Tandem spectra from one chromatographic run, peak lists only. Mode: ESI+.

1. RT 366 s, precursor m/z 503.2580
| m/z | rel. int. |
|---|---|
| 486.3418 | 308 |
| 443.3037 | 335 |
| 372.2113 | 409 |
| 371.2316 | 571 |
| 371.2040 | 999 |
| 313.1626 | 481 |
| 295.1873 | 319 |
| 276.1326 | 371 |
| 255.1613 | 404 |
| 255.1237 | 563 |
| 229.0464 | 327 |
| 195.1042 | 492 |
| 181.0865 | 469 |
| 112.1127 | 326 |

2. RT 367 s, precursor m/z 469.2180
| m/z | rel. int. |
|---|---|
| 451.2317 | 830 |
| 411.2490 | 831 |
| 407.2777 | 645 |
| 337.1970 | 852 |
| 333.1659 | 805 |
| 253.1411 | 934 |
| 235.1292 | 761 |
| 209.0763 | 642 |
| 195.1006 | 601 |
| 183.0981 | 999 |
| 181.0902 | 796 |
| 171.1111 | 689 |
| 155.0796 | 628 |
| 137.0958 | 689 |

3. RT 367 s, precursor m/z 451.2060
| m/z | rel. int. |
|---|---|
| 433.2109 | 421 |
| 391.2137 | 787 |
| 391.1711 | 447 |
| 389.2308 | 999 |
| 365.1194 | 584 |
| 363.2164 | 528 |
| 363.1826 | 438 |
| 281.1078 | 462 |
| 251.1279 | 729 |
| 223.0975 | 650 |
| 193.0821 | 943 |
| 149.0240 | 504 |
| 137.0592 | 495 |
| 121.0707 | 455 |

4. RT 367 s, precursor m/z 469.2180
| m/z | rel. int. |
|---|---|
| 409.2589 | 769 |
| 388.2440 | 296 |
| 367.2128 | 318 |
| 351.2277 | 357 |
| 337.1992 | 999 |
| 335.1939 | 348 |
| 321.3896 | 319 |
| 251.1285 | 319 |
| 237.1171 | 366 |
| 219.1010 | 319 |
| 181.0843 | 783 |
| 160.1211 | 352 |
| 125.0577 | 342 |
| 112.1165 | 900 |

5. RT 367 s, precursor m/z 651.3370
| m/z | rel. int. |
|---|---|
| 634.4886 | 342 |
| 633.3063 | 999 |
| 613.2090 | 532 |
| 592.3147 | 464 |
| 505.2956 | 312 |
| 460.1418 | 456 |
| 437.1824 | 327 |
| 368.3035 | 365 |
| 367.1009 | 357 |
| 323.2769 | 396 |
| 321.1373 | 479 |
| 296.2124 | 319 |
| 295.1590 | 616 |
| 266.1620 | 441 |

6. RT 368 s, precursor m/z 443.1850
| m/z | rel. int. |
|---|---|
| 443.1866 | 292 |
| 369.2260 | 284 |
| 361.1926 | 238 |
| 345.0611 | 999 |
| 325.2032 | 251 |
| 311.1515 | 302 |
| 295.1938 | 477 |
| 273.0683 | 450 |
| 255.1308 | 264 |
| 233.0886 | 274 |
| 195.1392 | 598 |
| 181.0881 | 288 |
| 165.0515 | 444 |
| 137.0580 | 309 |

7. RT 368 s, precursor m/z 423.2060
| m/z | rel. int. |
|---|---|
| 406.2376 | 333 |
| 365.1919 | 999 |
| 335.2281 | 265 |
| 335.1895 | 375 |
| 277.1416 | 244 |
| 265.1445 | 254 |
| 251.1272 | 480 |
| 249.1185 | 246 |
| 208.0680 | 285 |
| 207.0632 | 281 |
| 193.0882 | 454 |
| 193.0783 | 313 |
| 149.0230 | 408 |
| 112.1132 | 396 |

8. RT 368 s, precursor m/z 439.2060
| m/z | rel. int. |
|---|---|
| 421.2426 | 929 |
| 379.2069 | 663 |
| 365.1894 | 945 |
| 351.1867 | 746 |
| 351.1734 | 508 |
| 315.6670 | 637 |
| 307.1579 | 999 |
| 307.1452 | 923 |
| 251.1238 | 502 |
| 215.0304 | 535 |
| 193.0925 | 819 |
| 181.0842 | 486 |
| 123.0441 | 594 |
| 112.1119 | 913 |

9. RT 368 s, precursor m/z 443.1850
| m/z | rel. int. |
|---|---|
| 383.2416 | 454 |
| 370.2483 | 257 |
| 345.0590 | 889 |
| 311.1965 | 282 |
| 311.1848 | 655 |
| 311.1499 | 436 |
| 273.0818 | 350 |
| 255.1184 | 421 |
| 197.1144 | 260 |
| 195.1393 | 999 |
| 183.0613 | 491 |
| 181.0815 | 389 |
| 137.0551 | 336 |
| 115.0765 | 262 |

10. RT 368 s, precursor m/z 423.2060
| m/z | rel. int. |
|---|---|
| 405.2323 | 563 |
| 365.1982 | 999 |
| 335.2254 | 399 |
| 291.1584 | 353 |
| 277.1449 | 553 |
| 251.1266 | 682 |
| 237.1108 | 503 |
| 221.1205 | 449 |
| 207.0645 | 449 |
| 193.0800 | 785 |
| 161.1011 | 335 |
| 149.0243 | 691 |
| 112.1165 | 375 |
| 112.1114 | 399 |

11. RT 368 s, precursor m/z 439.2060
| m/z | rel. int. |
|---|---|
| 421.2371 | 485 |
| 351.1964 | 519 |
| 351.1847 | 695 |
| 319.1446 | 478 |
| 307.1465 | 600 |
| 293.1380 | 482 |
| 251.1240 | 622 |
| 239.0944 | 883 |
| 237.1112 | 792 |
| 207.0659 | 666 |
| 193.0846 | 999 |
| 181.0831 | 734 |
| 149.0208 | 444 |
| 112.1146 | 603 |

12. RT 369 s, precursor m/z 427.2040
| m/z | rel. int. |
|---|---|
| 367.7416 | 125 |
| 313.2010 | 136 |
| 313.1696 | 355 |
| 295.1520 | 686 |
| 295.1402 | 129 |
| 255.1205 | 416 |
| 253.1434 | 146 |
| 237.1105 | 154 |
| 223.0974 | 266 |
| 195.1010 | 404 |
| 183.0623 | 779 |
| 181.0860 | 999 |
| 179.1052 | 131 |
| 123.0432 | 127 |

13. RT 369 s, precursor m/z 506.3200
| m/z | rel. int. |
|---|---|
| 489.1741 | 824 |
| 447.2058 | 434 |
| 435.2692 | 447 |
| 419.1739 | 417 |
| 418.2368 | 493 |
| 388.2326 | 519 |
| 276.1311 | 461 |
| 261.1129 | 552 |
| 213.1112 | 999 |
| 207.0659 | 477 |
| 191.0708 | 631 |
| 175.1498 | 407 |
| 172.1001 | 434 |
| 109.0706 | 407 |

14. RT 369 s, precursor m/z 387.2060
| m/z | rel. int. |
|---|---|
| 370.2807 | 33 |
| 306.1057 | 64 |
| 306.0961 | 33 |
| 305.0996 | 999 |
| 304.1121 | 63 |
| 304.0951 | 226 |
| 260.2205 | 31 |
| 236.1293 | 41 |
| 227.0545 | 34 |
| 219.1059 | 55 |
| 170.1684 | 40 |
| 149.0278 | 40 |
| 141.0880 | 32 |
| 123.0815 | 29 |

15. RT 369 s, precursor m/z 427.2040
| m/z | rel. int. |
|---|---|
| 387.1676 | 181 |
| 313.1650 | 341 |
| 295.1497 | 999 |
| 255.1189 | 501 |
| 242.2098 | 145 |
| 223.0994 | 201 |
| 197.1146 | 176 |
| 195.1046 | 397 |
| 195.0953 | 183 |
| 183.0676 | 720 |
| 181.0834 | 616 |
| 179.1024 | 190 |
| 138.0650 | 180 |
| 123.0382 | 188 |

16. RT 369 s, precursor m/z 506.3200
| m/z | rel. int. |
|---|---|
| 446.2387 | 757 |
| 415.3133 | 599 |
| 387.3135 | 859 |
| 312.2046 | 659 |
| 269.0510 | 569 |
| 266.1109 | 599 |
| 237.0878 | 649 |
| 208.0885 | 549 |
| 182.1231 | 909 |
| 177.1349 | 869 |
| 135.0826 | 999 |
| 128.0560 | 869 |
| 126.1012 | 599 |
| 123.0780 | 629 |

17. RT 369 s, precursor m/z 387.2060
| m/z | rel. int. |
|---|---|
| 347.1976 | 31 |
| 306.1045 | 90 |
| 305.1022 | 999 |
| 304.1032 | 251 |
| 286.0932 | 25 |
| 243.1979 | 23 |
| 241.0047 | 34 |
| 198.0594 | 23 |
| 174.0935 | 25 |
| 163.1134 | 25 |
| 112.1134 | 41 |
| 111.0819 | 25 |
| 109.0989 | 23 |
| 109.0659 | 25 |

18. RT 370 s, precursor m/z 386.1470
| m/z | rel. int. |
|---|---|
| 305.1014 | 121 |
| 304.1375 | 30 |
| 304.0968 | 999 |
| 226.0487 | 42 |

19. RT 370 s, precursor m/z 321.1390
| m/z | rel. int. |
|---|---|
| 285.1540 | 406 |
| 263.1717 | 450 |
| 263.1552 | 999 |
| 263.1289 | 629 |
| 259.1689 | 753 |
| 233.1207 | 511 |
| 221.1410 | 377 |
| 205.1274 | 640 |
| 201.1316 | 444 |
| 185.1050 | 467 |
| 123.1241 | 399 |
| 123.0802 | 377 |
| 111.0467 | 377 |
| 107.0853 | 495 |

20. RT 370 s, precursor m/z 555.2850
| m/z | rel. int. |
|---|---|
| 497.2701 | 696 |
| 495.2936 | 722 |
| 455.2682 | 892 |
| 397.2223 | 950 |
| 384.2009 | 682 |
| 383.2097 | 654 |
| 383.1890 | 534 |
| 295.1900 | 753 |
| 265.1033 | 999 |
| 249.1128 | 570 |
| 235.1309 | 513 |
| 140.0760 | 711 |
| 112.1198 | 647 |
| 112.1128 | 530 |

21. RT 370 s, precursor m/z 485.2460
| m/z | rel. int. |
|---|---|
| 371.2081 | 368 |
| 353.1971 | 896 |
| 353.1855 | 342 |
| 313.1718 | 346 |
| 313.1576 | 458 |
| 295.1519 | 367 |
| 239.1216 | 492 |
| 224.0991 | 339 |
| 195.0972 | 533 |
| 183.0630 | 908 |
| 181.0830 | 999 |
| 149.0233 | 343 |
| 123.0838 | 337 |
| 123.0397 | 479 |

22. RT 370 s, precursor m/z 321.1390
| m/z | rel. int. |
|---|---|
| 277.1814 | 320 |
| 271.1096 | 478 |
| 264.1733 | 348 |
| 263.1699 | 761 |
| 263.1589 | 999 |
| 263.1217 | 353 |
| 259.1685 | 380 |
| 171.1215 | 379 |
| 147.1160 | 320 |
| 145.0747 | 326 |
| 140.0768 | 326 |
| 139.1135 | 315 |
| 122.1066 | 299 |
| 113.0666 | 467 |

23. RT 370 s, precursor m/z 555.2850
| m/z | rel. int. |
|---|---|
| 490.2675 | 630 |
| 481.2479 | 609 |
| 467.2654 | 999 |
| 425.2246 | 801 |
| 423.2329 | 781 |
| 383.1995 | 890 |
| 367.2084 | 561 |
| 323.1486 | 678 |
| 293.1431 | 650 |
| 239.1373 | 993 |
| 223.0928 | 548 |
| 149.0236 | 554 |
| 123.0456 | 575 |
| 112.1124 | 712 |

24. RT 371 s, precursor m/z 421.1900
| m/z | rel. int. |
|---|---|
| 403.2173 | 388 |
| 403.1971 | 563 |
| 381.1822 | 503 |
| 363.1773 | 999 |
| 333.2020 | 886 |
| 219.0997 | 497 |
| 215.0929 | 578 |
| 209.0772 | 401 |
| 207.0586 | 410 |
| 193.0828 | 558 |
| 157.0540 | 841 |
| 149.0200 | 391 |
| 129.0526 | 468 |
| 123.0795 | 380 |

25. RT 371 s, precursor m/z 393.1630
| m/z | rel. int. |
|---|---|
| 375.1835 | 50 |
| 353.0943 | 53 |
| 349.2219 | 54 |
| 335.1847 | 999 |
| 333.1676 | 103 |
| 305.1789 | 51 |
| 293.1740 | 48 |
| 260.1785 | 54 |
| 242.0188 | 65 |
| 209.0795 | 114 |
| 189.1347 | 49 |
| 139.0743 | 84 |
| 123.0791 | 76 |
| 119.0869 | 76 |

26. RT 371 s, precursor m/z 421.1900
| m/z | rel. int. |
|---|---|
| 421.1850 | 999 |
| 403.2068 | 67 |
| 363.1426 | 114 |
| 333.2062 | 78 |
| 307.1600 | 60 |
| 219.1002 | 69 |
| 215.1234 | 74 |
| 215.0933 | 336 |
| 207.0672 | 137 |
| 197.1121 | 57 |
| 157.0500 | 348 |
| 149.0228 | 67 |
| 121.1026 | 55 |
| 111.0502 | 56 |

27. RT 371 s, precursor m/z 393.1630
| m/z | rel. int. |
|---|---|
| 375.1931 | 245 |
| 357.2104 | 162 |
| 336.1862 | 265 |
| 335.1810 | 999 |
| 335.1469 | 191 |
| 333.1709 | 247 |
| 331.2203 | 152 |
| 331.1863 | 224 |
| 306.2968 | 142 |
| 305.1689 | 157 |
| 277.1448 | 139 |
| 221.1145 | 142 |
| 193.0803 | 237 |
| 119.0930 | 137 |

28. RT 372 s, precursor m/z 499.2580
| m/z | rel. int. |
|---|---|
| 499.2563 | 999 |
| 444.3094 | 172 |
| 439.2728 | 179 |
| 439.2525 | 309 |
| 381.2267 | 186 |
| 368.2122 | 225 |
| 367.2103 | 442 |
| 367.1747 | 364 |
| 311.1853 | 153 |
| 253.1464 | 157 |
| 251.1234 | 154 |
| 239.1226 | 319 |
| 181.0867 | 252 |
| 123.0419 | 268 |

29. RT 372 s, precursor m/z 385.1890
| m/z | rel. int. |
|---|---|
| 326.2599 | 39 |
| 304.1339 | 999 |
| 304.0982 | 54 |
| 286.1165 | 60 |
| 199.0958 | 39 |
| 198.1088 | 48 |
| 181.0834 | 75 |
| 172.0784 | 39 |
| 165.0920 | 38 |
| 160.0162 | 65 |
| 149.1022 | 36 |
| 128.0754 | 38 |
| 123.0402 | 47 |
| 111.0438 | 36 |

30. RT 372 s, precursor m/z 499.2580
| m/z | rel. int. |
|---|---|
| 440.2738 | 384 |
| 439.2779 | 301 |
| 439.2305 | 351 |
| 417.3026 | 417 |
| 367.2074 | 999 |
| 269.1397 | 454 |
| 265.1070 | 507 |
| 253.1434 | 434 |
| 253.1200 | 308 |
| 251.1277 | 570 |
| 239.1247 | 305 |
| 195.1003 | 735 |
| 181.0879 | 420 |
| 181.0804 | 497 |

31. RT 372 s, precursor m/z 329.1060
| m/z | rel. int. |
|---|---|
| 289.1443 | 999 |
| 263.0342 | 502 |
| 256.1810 | 556 |
| 246.1037 | 807 |
| 227.1413 | 434 |
| 225.0513 | 457 |
| 209.0560 | 466 |
| 161.1305 | 457 |
| 161.1014 | 403 |
| 149.0970 | 485 |
| 136.1151 | 404 |
| 134.1042 | 565 |
| 97.0708 | 447 |
| 90.0226 | 610 |

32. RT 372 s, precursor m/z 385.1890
| m/z | rel. int. |
|---|---|
| 367.2124 | 79 |
| 304.1318 | 999 |
| 304.0990 | 169 |
| 303.9249 | 121 |
| 299.0633 | 84 |
| 253.1460 | 174 |
| 246.1570 | 74 |
| 183.0519 | 88 |
| 181.0819 | 161 |
| 159.1137 | 77 |
| 159.0113 | 163 |
| 139.0717 | 96 |
| 123.0440 | 78 |
| 95.0866 | 94 |

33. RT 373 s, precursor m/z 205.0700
| m/z | rel. int. |
|---|---|
| 203.0866 | 999 |
| 202.0828 | 221 |
| 202.0712 | 101 |
| 191.0786 | 85 |
| 190.0782 | 711 |
| 189.0706 | 310 |
| 178.0891 | 100 |
| 178.0764 | 117 |
| 165.0717 | 170 |
| 147.0845 | 44 |
| 127.0532 | 186 |
| 126.0496 | 93 |
| 123.0320 | 49 |
| 107.0716 | 45 |

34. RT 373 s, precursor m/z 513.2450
| m/z | rel. int. |
|---|---|
| 415.2363 | 546 |
| 381.1834 | 792 |
| 366.2384 | 539 |
| 325.1718 | 864 |
| 309.1848 | 585 |
| 281.1363 | 819 |
| 255.1285 | 566 |
| 250.0716 | 650 |
| 207.0711 | 729 |
| 197.1216 | 628 |
| 195.1025 | 999 |
| 149.0237 | 717 |
| 141.0883 | 531 |
| 112.1152 | 923 |

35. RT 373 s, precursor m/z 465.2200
| m/z | rel. int. |
|---|---|
| 407.2542 | 595 |
| 407.2329 | 687 |
| 407.2112 | 424 |
| 407.1879 | 459 |
| 406.2309 | 892 |
| 405.2215 | 999 |
| 403.2575 | 445 |
| 365.1986 | 549 |
| 351.1284 | 371 |
| 295.1213 | 448 |
| 237.1134 | 539 |
| 221.0878 | 788 |
| 123.0796 | 442 |
| 112.1118 | 617 |

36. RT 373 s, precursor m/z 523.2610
| m/z | rel. int. |
|---|---|
| 465.2492 | 212 |
| 463.2690 | 252 |
| 450.7440 | 384 |
| 450.2596 | 356 |
| 450.2399 | 999 |
| 407.2038 | 230 |
| 404.2202 | 252 |
| 365.1324 | 234 |
| 351.1878 | 227 |
| 335.1837 | 261 |
| 275.1672 | 221 |
| 195.1053 | 310 |
| 123.0784 | 221 |
| 112.1188 | 289 |

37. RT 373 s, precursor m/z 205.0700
| m/z | rel. int. |
|---|---|
| 203.0861 | 999 |
| 202.0825 | 365 |
| 191.0876 | 130 |
| 190.0769 | 708 |
| 189.0721 | 389 |
| 178.0740 | 159 |
| 176.0619 | 125 |
| 134.9829 | 59 |
| 128.0682 | 111 |
| 127.0555 | 318 |
| 123.0541 | 108 |
| 123.0293 | 117 |
| 121.0866 | 67 |
| 91.0576 | 77 |

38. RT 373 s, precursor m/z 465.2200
| m/z | rel. int. |
|---|---|
| 447.2056 | 424 |
| 407.2382 | 602 |
| 407.2176 | 693 |
| 407.2022 | 538 |
| 405.2243 | 999 |
| 377.1767 | 379 |
| 293.1398 | 840 |
| 267.1143 | 439 |
| 237.1090 | 400 |
| 235.1374 | 411 |
| 223.0934 | 537 |
| 221.1321 | 383 |
| 219.0999 | 463 |
| 193.0880 | 472 |

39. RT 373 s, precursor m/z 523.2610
| m/z | rel. int. |
|---|---|
| 523.2551 | 999 |
| 450.7604 | 90 |
| 450.7370 | 89 |
| 450.2692 | 80 |
| 450.2496 | 213 |
| 450.2318 | 102 |
| 441.9635 | 87 |
| 435.2487 | 96 |
| 351.1717 | 93 |
| 267.1258 | 99 |
| 221.1205 | 91 |
| 213.0098 | 84 |
| 123.0810 | 96 |
| 112.1124 | 98 |

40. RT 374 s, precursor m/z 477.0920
| m/z | rel. int. |
|---|---|
| 415.2572 | 569 |
| 401.7259 | 999 |
| 389.2183 | 561 |
| 296.1180 | 701 |
| 267.1182 | 730 |
| 207.0724 | 596 |
| 206.1997 | 482 |
| 196.1692 | 587 |
| 193.0909 | 500 |
| 165.1368 | 569 |
| 164.1446 | 832 |
| 155.1207 | 815 |
| 123.0805 | 482 |
| 112.1129 | 859 |

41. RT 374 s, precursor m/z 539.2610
| m/z | rel. int. |
|---|---|
| 521.2758 | 999 |
| 450.1273 | 581 |
| 439.2281 | 884 |
| 381.1918 | 647 |
| 351.1910 | 644 |
| 295.1583 | 598 |
| 253.1413 | 869 |
| 223.0958 | 671 |
| 207.0712 | 537 |
| 207.0635 | 949 |
| 123.0864 | 688 |
| 123.0789 | 590 |
| 112.1139 | 966 |
| 95.0927 | 926 |

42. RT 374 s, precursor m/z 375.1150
| m/z | rel. int. |
|---|---|
| 357.2036 | 280 |
| 357.1786 | 302 |
| 317.1732 | 538 |
| 289.1906 | 289 |
| 259.0989 | 248 |
| 214.2114 | 262 |
| 197.0419 | 999 |
| 164.1396 | 199 |
| 164.1103 | 384 |
| 139.9992 | 203 |
| 121.1015 | 321 |
| 113.0642 | 276 |
| 105.0730 | 249 |
| 83.0868 | 229 |

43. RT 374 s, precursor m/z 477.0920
| m/z | rel. int. |
|---|---|
| 459.3061 | 766 |
| 459.2297 | 969 |
| 442.3205 | 805 |
| 403.2388 | 818 |
| 389.2030 | 792 |
| 376.2478 | 753 |
| 314.2484 | 727 |
| 305.1893 | 753 |
| 265.1062 | 960 |
| 264.1638 | 947 |
| 231.1071 | 908 |
| 123.0892 | 999 |
| 123.0826 | 793 |
| 112.1152 | 895 |

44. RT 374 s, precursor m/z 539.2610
| m/z | rel. int. |
|---|---|
| 522.3499 | 452 |
| 521.2682 | 543 |
| 419.1353 | 476 |
| 407.1986 | 650 |
| 393.2397 | 476 |
| 375.2445 | 463 |
| 367.2086 | 751 |
| 320.2112 | 684 |
| 295.1630 | 999 |
| 277.1318 | 454 |
| 179.1174 | 536 |
| 159.0121 | 489 |
| 123.0877 | 610 |
| 112.1125 | 858 |

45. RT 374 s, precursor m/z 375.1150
| m/z | rel. int. |
|---|---|
| 357.1634 | 171 |
| 335.1909 | 204 |
| 335.1760 | 171 |
| 289.1497 | 232 |
| 235.1415 | 174 |
| 198.0494 | 165 |
| 197.0441 | 999 |
| 173.1026 | 174 |
| 171.1199 | 197 |
| 163.0714 | 174 |
| 151.0760 | 209 |
| 134.0564 | 180 |
| 123.0815 | 177 |
| 103.0568 | 171 |

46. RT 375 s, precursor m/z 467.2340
| m/z | rel. int. |
|---|---|
| 449.2566 | 339 |
| 449.2365 | 381 |
| 432.3034 | 313 |
| 407.2440 | 553 |
| 397.3122 | 296 |
| 393.2275 | 331 |
| 353.1966 | 317 |
| 353.1831 | 389 |
| 335.1827 | 692 |
| 295.1517 | 999 |
| 295.1415 | 392 |
| 237.1089 | 311 |
| 195.1013 | 504 |
| 114.0920 | 355 |

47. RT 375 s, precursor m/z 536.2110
| m/z | rel. int. |
|---|---|
| 496.7586 | 626 |
| 477.2462 | 890 |
| 433.1457 | 905 |
| 349.2236 | 801 |
| 331.1704 | 543 |
| 323.1549 | 520 |
| 323.1389 | 999 |
| 313.0782 | 571 |
| 309.1691 | 773 |
| 224.9480 | 571 |
| 215.0586 | 488 |
| 149.0217 | 534 |
| 112.1123 | 589 |
| 111.0837 | 644 |

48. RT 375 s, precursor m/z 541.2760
| m/z | rel. int. |
|---|---|
| 481.2690 | 986 |
| 477.7190 | 363 |
| 467.2722 | 660 |
| 462.3026 | 382 |
| 428.1162 | 382 |
| 421.1010 | 424 |
| 409.2101 | 998 |
| 353.1936 | 470 |
| 351.1825 | 691 |
| 267.1192 | 407 |
| 253.1539 | 735 |
| 240.1380 | 505 |
| 195.1005 | 349 |
| 181.0836 | 999 |

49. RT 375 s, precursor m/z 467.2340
| m/z | rel. int. |
|---|---|
| 449.2881 | 512 |
| 409.2387 | 439 |
| 409.2176 | 510 |
| 407.2406 | 999 |
| 349.1983 | 395 |
| 335.1894 | 424 |
| 335.1754 | 466 |
| 335.1557 | 539 |
| 295.1641 | 758 |
| 295.1525 | 863 |
| 195.1009 | 459 |
| 181.0850 | 370 |
| 169.0592 | 374 |
| 114.0890 | 350 |

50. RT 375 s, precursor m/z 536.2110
| m/z | rel. int. |
|---|---|
| 519.3656 | 329 |
| 519.1860 | 477 |
| 496.7693 | 494 |
| 433.1444 | 777 |
| 363.1040 | 324 |
| 349.1620 | 386 |
| 323.1544 | 999 |
| 237.1688 | 437 |
| 229.0467 | 607 |
| 223.0927 | 341 |
| 207.0662 | 329 |
| 205.1769 | 323 |
| 153.0654 | 465 |
| 117.0548 | 363 |

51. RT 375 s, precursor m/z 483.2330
| m/z | rel. int. |
|---|---|
| 483.2285 | 631 |
| 425.2597 | 761 |
| 423.2404 | 621 |
| 409.2254 | 618 |
| 369.2103 | 530 |
| 351.1876 | 999 |
| 351.1726 | 497 |
| 255.1163 | 425 |
| 253.1416 | 391 |
| 183.0693 | 431 |
| 181.0863 | 702 |
| 166.1309 | 458 |
| 147.1251 | 421 |
| 123.0436 | 466 |

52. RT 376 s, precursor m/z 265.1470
| m/z | rel. int. |
|---|---|
| 210.1285 | 25 |
| 208.0777 | 30 |
| 207.1336 | 43 |
| 207.0668 | 112 |
| 189.0606 | 32 |
| 174.1498 | 38 |
| 161.0260 | 39 |
| 150.0270 | 40 |
| 149.0235 | 999 |
| 137.1047 | 28 |
| 121.0308 | 181 |
| 121.0241 | 65 |
| 119.0850 | 34 |
| 115.0582 | 53 |

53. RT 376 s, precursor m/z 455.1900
| m/z | rel. int. |
|---|---|
| 367.2550 | 45 |
| 367.2115 | 47 |
| 323.1517 | 54 |
| 265.1158 | 90 |
| 265.1071 | 153 |
| 251.1291 | 38 |
| 215.0918 | 999 |
| 209.0791 | 62 |
| 207.0660 | 427 |
| 186.1040 | 38 |
| 181.0825 | 54 |
| 157.0510 | 206 |
| 149.0296 | 242 |
| 149.0208 | 184 |

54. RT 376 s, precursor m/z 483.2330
| m/z | rel. int. |
|---|---|
| 423.2778 | 418 |
| 423.2279 | 999 |
| 369.1944 | 481 |
| 365.1935 | 754 |
| 351.1765 | 799 |
| 295.1541 | 557 |
| 255.1317 | 488 |
| 253.0997 | 697 |
| 251.1277 | 447 |
| 235.1347 | 439 |
| 221.1180 | 412 |
| 207.0672 | 596 |
| 181.0871 | 682 |
| 123.0433 | 461 |

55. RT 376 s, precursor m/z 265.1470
| m/z | rel. int. |
|---|---|
| 209.1304 | 28 |
| 207.1384 | 25 |
| 207.0656 | 114 |
| 189.0619 | 39 |
| 179.0860 | 26 |
| 150.0260 | 90 |
| 149.0238 | 999 |
| 148.1276 | 31 |
| 121.0970 | 26 |
| 121.0289 | 250 |
| 117.0716 | 26 |
| 113.0605 | 35 |
| 107.0849 | 48 |
| 105.0720 | 40 |

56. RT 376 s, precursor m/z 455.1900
| m/z | rel. int. |
|---|---|
| 455.1904 | 283 |
| 437.2529 | 54 |
| 367.2038 | 58 |
| 335.1239 | 43 |
| 265.1056 | 191 |
| 265.0946 | 43 |
| 255.1185 | 69 |
| 253.1495 | 40 |
| 215.1005 | 289 |
| 215.0913 | 999 |
| 211.0982 | 47 |
| 207.0640 | 210 |
| 157.0499 | 150 |
| 149.0240 | 262 |

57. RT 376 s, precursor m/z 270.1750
| m/z | rel. int. |
|---|---|
| 224.2023 | 52 |
| 153.1044 | 37 |
| 152.1067 | 968 |
| 142.1231 | 45 |
| 135.0786 | 32 |
| 125.1160 | 49 |
| 125.0970 | 192 |
| 124.1122 | 999 |
| 107.0863 | 236 |
| 100.1125 | 127 |
| 97.1077 | 36 |
| 97.1005 | 67 |
| 83.0855 | 116 |
| 79.0547 | 172 |

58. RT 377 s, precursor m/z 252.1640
| m/z | rel. int. |
|---|---|
| 152.1121 | 158 |
| 152.1028 | 155 |
| 125.1175 | 69 |
| 125.0959 | 125 |
| 124.1124 | 999 |
| 107.0928 | 62 |
| 107.0844 | 241 |
| 98.1020 | 97 |
| 97.1043 | 92 |
| 91.0542 | 72 |
| 83.0926 | 62 |
| 83.0850 | 209 |
| 79.0633 | 62 |
| 79.0545 | 252 |

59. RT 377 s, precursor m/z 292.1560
| m/z | rel. int. |
|---|---|
| 235.1402 | 297 |
| 235.1295 | 999 |
| 235.0146 | 249 |
| 192.9996 | 450 |
| 187.1435 | 337 |
| 146.0983 | 260 |
| 139.0847 | 260 |
| 137.0949 | 320 |
| 117.0499 | 355 |
| 93.0772 | 444 |
| 91.0569 | 617 |
| 79.9962 | 278 |
| 69.0748 | 373 |
| 56.9672 | 243 |

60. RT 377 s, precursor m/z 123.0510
| m/z | rel. int. |
|---|---|
| 108.0851 | 208 |
| 107.0515 | 999 |
| 107.0455 | 358 |
| 105.0710 | 216 |
| 95.0462 | 234 |
| 94.0675 | 561 |
| 92.0711 | 238 |
| 91.0567 | 323 |
| 82.0642 | 260 |
| 80.0523 | 186 |
| 79.0573 | 298 |
| 79.0511 | 332 |
| 77.0411 | 981 |
| 67.0537 | 265 |

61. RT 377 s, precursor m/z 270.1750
| m/z | rel. int. |
|---|---|
| 153.1106 | 61 |
| 152.1067 | 944 |
| 142.1219 | 43 |
| 135.0793 | 41 |
| 125.1163 | 44 |
| 125.0960 | 112 |
| 124.1121 | 999 |
| 107.0854 | 212 |
| 100.1124 | 127 |
| 97.1025 | 110 |
| 83.0862 | 154 |
| 81.0722 | 36 |
| 79.0545 | 125 |
| 67.0548 | 26 |

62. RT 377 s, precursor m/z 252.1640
| m/z | rel. int. |
|---|---|
| 152.1138 | 84 |
| 152.1067 | 251 |
| 135.0889 | 77 |
| 125.0954 | 310 |
| 124.1205 | 136 |
| 124.1114 | 999 |
| 107.0891 | 231 |
| 107.0827 | 205 |
| 100.1115 | 138 |
| 97.1039 | 77 |
| 83.0907 | 80 |
| 83.0844 | 198 |
| 82.0655 | 69 |
| 79.0555 | 477 |

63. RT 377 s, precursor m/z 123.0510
| m/z | rel. int. |
|---|---|
| 108.0836 | 350 |
| 108.0556 | 238 |
| 107.0576 | 343 |
| 107.0501 | 511 |
| 105.0706 | 311 |
| 103.0535 | 188 |
| 94.0657 | 200 |
| 91.0612 | 488 |
| 91.0507 | 454 |
| 80.0658 | 400 |
| 79.0555 | 999 |
| 79.0519 | 497 |
| 77.0427 | 262 |
| 77.0364 | 471 |

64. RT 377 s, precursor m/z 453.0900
| m/z | rel. int. |
|---|---|
| 306.1066 | 86 |
| 306.0937 | 31 |
| 305.0994 | 999 |
| 287.0898 | 27 |
| 266.1181 | 26 |
| 266.1071 | 31 |
| 265.1080 | 391 |
| 247.0579 | 349 |
| 208.0697 | 41 |
| 207.0651 | 348 |
| 189.0570 | 27 |
| 150.0282 | 22 |
| 149.0227 | 440 |

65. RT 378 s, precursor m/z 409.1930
| m/z | rel. int. |
|---|---|
| 391.2273 | 636 |
| 369.1634 | 516 |
| 351.1742 | 802 |
| 349.2002 | 803 |
| 347.2188 | 492 |
| 321.2486 | 709 |
| 279.1609 | 999 |
| 277.1471 | 838 |
| 267.1341 | 579 |
| 251.0983 | 630 |
| 237.1164 | 530 |
| 223.1273 | 630 |
| 223.0979 | 744 |
| 181.0851 | 604 |

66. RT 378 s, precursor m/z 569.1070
| m/z | rel. int. |
|---|---|
| 528.2474 | 32 |
| 511.2476 | 34 |
| 481.2740 | 30 |
| 437.2123 | 45 |
| 355.1997 | 56 |
| 292.1810 | 39 |
| 230.0499 | 102 |
| 229.0465 | 999 |
| 208.0775 | 40 |
| 207.0768 | 48 |
| 207.0661 | 274 |
| 175.9946 | 31 |
| 149.0296 | 63 |
| 112.1136 | 43 |

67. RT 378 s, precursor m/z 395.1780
| m/z | rel. int. |
|---|---|
| 377.1832 | 500 |
| 355.1848 | 999 |
| 337.1945 | 661 |
| 335.1826 | 666 |
| 333.2017 | 431 |
| 321.1680 | 868 |
| 295.0082 | 475 |
| 281.1440 | 551 |
| 223.1152 | 661 |
| 219.1432 | 453 |
| 137.0579 | 453 |
| 123.1224 | 655 |
| 112.1115 | 928 |
| 95.0864 | 448 |

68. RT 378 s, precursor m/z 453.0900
| m/z | rel. int. |
|---|---|
| 306.1028 | 106 |
| 305.0990 | 999 |
| 287.0880 | 31 |
| 266.1112 | 41 |
| 265.1070 | 395 |
| 248.0615 | 23 |
| 247.0582 | 325 |
| 208.0654 | 24 |
| 207.0647 | 284 |
| 189.0562 | 32 |
| 150.0274 | 24 |
| 149.0232 | 461 |

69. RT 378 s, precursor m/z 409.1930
| m/z | rel. int. |
|---|---|
| 391.1992 | 533 |
| 351.2142 | 729 |
| 351.1826 | 886 |
| 349.2014 | 737 |
| 346.2504 | 420 |
| 295.1476 | 999 |
| 277.1414 | 853 |
| 261.1834 | 395 |
| 255.1239 | 533 |
| 251.0961 | 410 |
| 239.0940 | 642 |
| 223.0941 | 667 |
| 181.0825 | 790 |
| 112.1135 | 430 |

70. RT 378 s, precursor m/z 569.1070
| m/z | rel. int. |
|---|---|
| 509.2799 | 47 |
| 484.0947 | 41 |
| 455.2349 | 44 |
| 422.1390 | 53 |
| 421.1097 | 63 |
| 363.0694 | 50 |
| 307.1651 | 52 |
| 295.1627 | 43 |
| 264.1291 | 43 |
| 230.0514 | 97 |
| 229.0479 | 999 |
| 207.0643 | 217 |
| 193.0847 | 43 |
| 171.0088 | 74 |

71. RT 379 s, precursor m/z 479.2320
| m/z | rel. int. |
|---|---|
| 461.2748 | 438 |
| 461.2507 | 615 |
| 421.2346 | 460 |
| 391.2499 | 454 |
| 391.2330 | 430 |
| 365.1930 | 382 |
| 363.2314 | 349 |
| 235.1020 | 435 |
| 207.0645 | 344 |
| 192.1004 | 999 |
| 161.1313 | 334 |
| 151.1228 | 478 |
| 149.0188 | 368 |
| 123.0834 | 559 |

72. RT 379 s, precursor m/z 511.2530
| m/z | rel. int. |
|---|---|
| 493.2389 | 544 |
| 437.2125 | 731 |
| 423.2359 | 999 |
| 423.1958 | 536 |
| 408.3583 | 698 |
| 379.2125 | 650 |
| 323.1485 | 569 |
| 269.1339 | 593 |
| 265.1433 | 983 |
| 240.1928 | 528 |
| 223.0923 | 544 |
| 181.0813 | 707 |
| 112.1125 | 625 |
| 84.0474 | 528 |

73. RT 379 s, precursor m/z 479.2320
| m/z | rel. int. |
|---|---|
| 461.2722 | 302 |
| 461.2439 | 570 |
| 422.2159 | 325 |
| 421.2452 | 295 |
| 421.2215 | 337 |
| 421.1970 | 999 |
| 392.1983 | 406 |
| 265.1105 | 340 |
| 253.1048 | 314 |
| 233.1147 | 301 |
| 183.0701 | 520 |
| 137.0653 | 298 |
| 123.0802 | 406 |
| 121.0722 | 340 |

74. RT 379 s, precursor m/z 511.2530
| m/z | rel. int. |
|---|---|
| 511.2503 | 999 |
| 494.3256 | 102 |
| 493.2534 | 134 |
| 451.2447 | 143 |
| 409.7680 | 103 |
| 379.2100 | 145 |
| 309.1728 | 111 |
| 295.1495 | 102 |
| 267.1187 | 111 |
| 265.1065 | 228 |
| 213.2033 | 108 |
| 209.1173 | 138 |
| 207.0656 | 111 |
| 179.1094 | 100 |

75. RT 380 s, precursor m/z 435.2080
| m/z | rel. int. |
|---|---|
| 417.2369 | 281 |
| 394.2670 | 344 |
| 389.1965 | 377 |
| 377.1987 | 509 |
| 377.1848 | 650 |
| 375.1830 | 453 |
| 347.2268 | 999 |
| 347.2038 | 341 |
| 333.2004 | 331 |
| 277.1454 | 531 |
| 263.1312 | 773 |
| 209.0875 | 288 |
| 207.0696 | 311 |
| 205.0817 | 387 |

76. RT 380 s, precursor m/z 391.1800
| m/z | rel. int. |
|---|---|
| 349.1870 | 428 |
| 334.2488 | 310 |
| 333.1705 | 999 |
| 331.1563 | 356 |
| 310.2383 | 392 |
| 303.2107 | 479 |
| 291.2142 | 342 |
| 259.1406 | 424 |
| 227.1234 | 305 |
| 221.1229 | 410 |
| 173.1343 | 367 |
| 149.0282 | 317 |
| 141.0941 | 346 |
| 139.0835 | 324 |

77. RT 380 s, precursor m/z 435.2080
| m/z | rel. int. |
|---|---|
| 417.3244 | 722 |
| 417.2289 | 615 |
| 378.2025 | 646 |
| 377.1946 | 854 |
| 377.1602 | 547 |
| 375.2147 | 547 |
| 347.2246 | 781 |
| 347.2088 | 600 |
| 333.2111 | 490 |
| 263.1301 | 999 |
| 229.1120 | 440 |
| 137.1033 | 458 |
| 123.0808 | 763 |
| 112.1106 | 496 |

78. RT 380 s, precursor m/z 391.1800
| m/z | rel. int. |
|---|---|
| 391.1754 | 999 |
| 374.2844 | 272 |
| 374.2614 | 407 |
| 373.2055 | 469 |
| 348.2427 | 275 |
| 335.1870 | 269 |
| 333.1875 | 350 |
| 333.1658 | 535 |
| 253.1081 | 274 |
| 247.1083 | 269 |
| 219.1041 | 439 |
| 193.0862 | 459 |
| 141.0981 | 256 |
| 125.0278 | 243 |

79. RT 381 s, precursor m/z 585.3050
| m/z | rel. int. |
|---|---|
| 585.3105 | 999 |
| 526.2780 | 64 |
| 497.2512 | 109 |
| 449.4652 | 70 |
| 397.2286 | 208 |
| 361.0474 | 68 |
| 339.1536 | 55 |
| 323.1477 | 67 |
| 277.1487 | 52 |
| 207.0751 | 110 |
| 177.1153 | 53 |
| 149.0219 | 71 |
| 123.0388 | 76 |
| 109.1067 | 98 |

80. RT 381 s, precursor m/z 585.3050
| m/z | rel. int. |
|---|---|
| 524.2634 | 431 |
| 453.2530 | 425 |
| 359.6553 | 502 |
| 355.1708 | 439 |
| 293.1585 | 745 |
| 283.1636 | 473 |
| 255.1206 | 402 |
| 253.1464 | 526 |
| 213.1140 | 411 |
| 207.0650 | 999 |
| 195.1043 | 384 |
| 181.0895 | 638 |
| 149.0240 | 540 |
| 123.0806 | 562 |

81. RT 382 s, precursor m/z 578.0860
| m/z | rel. int. |
|---|---|
| 559.0549 | 37 |
| 429.0520 | 23 |
| 412.0437 | 84 |
| 411.0388 | 721 |
| 356.0897 | 29 |
| 355.0819 | 230 |
| 352.9986 | 133 |
| 309.0465 | 36 |
| 297.0341 | 24 |
| 208.0699 | 81 |
| 207.0648 | 999 |
| 150.0292 | 40 |
| 149.0237 | 575 |

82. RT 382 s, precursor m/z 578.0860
| m/z | rel. int. |
|---|---|
| 559.0543 | 21 |
| 412.0417 | 78 |
| 411.0385 | 637 |
| 356.0821 | 42 |
| 355.0810 | 193 |
| 352.9960 | 121 |
| 297.0407 | 31 |
| 208.0676 | 67 |
| 207.0649 | 999 |
| 150.0299 | 32 |
| 149.0234 | 493 |

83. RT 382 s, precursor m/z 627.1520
| m/z | rel. int. |
|---|---|
| 511.1666 | 86 |
| 511.1492 | 54 |
| 479.1641 | 55 |
| 404.1078 | 70 |
| 403.0993 | 629 |
| 375.1067 | 83 |
| 266.1116 | 50 |
| 265.1078 | 999 |
| 207.0656 | 158 |
| 149.0240 | 133 |

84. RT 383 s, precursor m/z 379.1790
| m/z | rel. int. |
|---|---|
| 379.1780 | 826 |
| 361.1973 | 750 |
| 333.1991 | 287 |
| 321.2071 | 951 |
| 317.2032 | 466 |
| 291.2016 | 999 |
| 291.1886 | 481 |
| 291.1591 | 498 |
| 263.1276 | 294 |
| 235.1320 | 262 |
| 221.0873 | 281 |
| 209.0748 | 418 |
| 207.0929 | 278 |
| 149.0299 | 441 |

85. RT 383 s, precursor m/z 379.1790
| m/z | rel. int. |
|---|---|
| 379.1832 | 999 |
| 361.2470 | 430 |
| 361.1977 | 828 |
| 333.2048 | 323 |
| 321.2088 | 766 |
| 321.1740 | 441 |
| 319.1626 | 477 |
| 317.2071 | 466 |
| 297.1609 | 506 |
| 291.1897 | 912 |
| 263.1326 | 301 |
| 221.0842 | 355 |
| 207.1015 | 671 |
| 191.0677 | 592 |

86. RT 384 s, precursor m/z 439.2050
| m/z | rel. int. |
|---|---|
| 421.2479 | 169 |
| 351.1805 | 437 |
| 291.1986 | 229 |
| 267.1205 | 999 |
| 267.1100 | 293 |
| 251.1228 | 270 |
| 235.1291 | 220 |
| 223.0961 | 467 |
| 223.0878 | 223 |
| 209.0785 | 301 |
| 207.0965 | 198 |
| 193.0838 | 227 |
| 179.1034 | 544 |
| 123.0427 | 155 |

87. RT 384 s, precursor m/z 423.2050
| m/z | rel. int. |
|---|---|
| 423.2026 | 999 |
| 365.1951 | 343 |
| 363.2079 | 237 |
| 335.2195 | 209 |
| 323.1892 | 250 |
| 309.1681 | 662 |
| 309.1360 | 293 |
| 291.1549 | 267 |
| 252.1362 | 277 |
| 251.1316 | 726 |
| 251.1171 | 288 |
| 251.0963 | 216 |
| 193.0851 | 388 |
| 137.0592 | 237 |

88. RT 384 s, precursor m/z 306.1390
| m/z | rel. int. |
|---|---|
| 231.1226 | 34 |
| 230.1172 | 418 |
| 166.0577 | 27 |
| 166.0497 | 87 |
| 149.0427 | 42 |
| 148.0394 | 999 |
| 134.0332 | 25 |
| 133.0287 | 175 |
| 120.0437 | 65 |

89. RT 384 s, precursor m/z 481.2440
| m/z | rel. int. |
|---|---|
| 481.2377 | 999 |
| 463.2723 | 97 |
| 424.2351 | 96 |
| 423.2454 | 96 |
| 421.2204 | 123 |
| 407.2220 | 111 |
| 381.1901 | 144 |
| 311.1465 | 104 |
| 310.1774 | 109 |
| 309.1779 | 120 |
| 309.1650 | 109 |
| 251.1248 | 159 |
| 195.1003 | 142 |
| 193.0832 | 263 |

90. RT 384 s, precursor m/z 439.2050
| m/z | rel. int. |
|---|---|
| 379.2082 | 291 |
| 361.1983 | 281 |
| 351.1906 | 254 |
| 351.1747 | 214 |
| 268.1225 | 236 |
| 267.1259 | 634 |
| 267.1151 | 407 |
| 251.1238 | 671 |
| 237.1123 | 229 |
| 223.0936 | 999 |
| 209.0784 | 527 |
| 207.0961 | 223 |
| 179.1084 | 377 |
| 179.1001 | 284 |

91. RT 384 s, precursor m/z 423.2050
| m/z | rel. int. |
|---|---|
| 423.2070 | 999 |
| 405.2245 | 661 |
| 365.1985 | 656 |
| 363.2143 | 296 |
| 335.1821 | 357 |
| 323.1982 | 216 |
| 309.1635 | 457 |
| 303.1565 | 404 |
| 277.1393 | 234 |
| 252.1256 | 265 |
| 251.1231 | 757 |
| 251.0943 | 233 |
| 207.1008 | 266 |
| 193.0867 | 728 |

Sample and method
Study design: Root exudates of about 19 cover crop species were profiled by untapped LC-MS/MS in data-dependent acquisition mode. Each species has about three replicates, alongside pooled QC and blank samples. The design supports comparing exudate profiles between species.
Run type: blank
Dataset: CoverCrop RootExudates LCMS/MS DDA
MassIVE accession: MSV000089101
